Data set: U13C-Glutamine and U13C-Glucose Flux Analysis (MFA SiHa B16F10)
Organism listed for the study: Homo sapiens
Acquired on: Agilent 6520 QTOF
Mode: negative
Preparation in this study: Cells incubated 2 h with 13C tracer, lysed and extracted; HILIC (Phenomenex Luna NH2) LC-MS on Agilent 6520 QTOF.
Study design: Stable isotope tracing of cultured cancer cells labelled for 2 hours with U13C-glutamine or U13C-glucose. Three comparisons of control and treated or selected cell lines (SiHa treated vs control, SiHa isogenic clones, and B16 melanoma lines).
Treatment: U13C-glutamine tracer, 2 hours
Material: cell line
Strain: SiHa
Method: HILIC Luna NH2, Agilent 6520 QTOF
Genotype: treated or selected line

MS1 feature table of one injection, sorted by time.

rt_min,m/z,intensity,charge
19.13,502.013,2.8e3,-
19.13,330.847,2.0e3,-
19.13,128.036,1.8e3,-
19.13,577.242,1.1e3,-
19.13,254.010,1.0e3,-
19.14,325.079,3.3e3,-
19.14,328.054,1.6e3,-
19.14,146.042,1.4e3,-
19.14,211.515,1.4e3,-
19.14,324.078,1.2e3,-
19.14,276.879,1.0e3,-
19.14,254.014,1.0e3,-
19.16,284.041,2.4e3,-
19.16,111.010,1.1e3,-
19.18,196.061,2.6e3,-
19.18,241.055,2.3e3,-
19.18,235.182,1.0e3,-
19.19,312.898,2.3e3,-
19.19,176.982,1.6e3,-
19.19,324.074,1.5e3,-
19.21,156.986,1.7e3,-
19.21,866.354,1.7e3,1
19.21,254.899,1.1e3,-
19.23,146.038,1.5e3,-
19.23,177.038,1.4e3,-
19.23,419.087,1.3e3,-
19.23,272.092,1.1e3,-
19.23,417.951,1.0e3,-
19.24,372.867,1.8e3,-
19.24,211.915,1.8e3,-
19.24,285.096,1.2e3,-
19.24,312.838,1.1e3,-
19.26,249.019,1.5e3,-
19.26,517.854,1.1e3,-
19.29,134.935,1.5e3,-
19.29,134.972,1.3e3,-
19.33,490.799,1.9e3,1
19.34,208.070,1.2e3,-
19.36,318.887,1.7e3,-
19.36,475.301,1.0e3,-
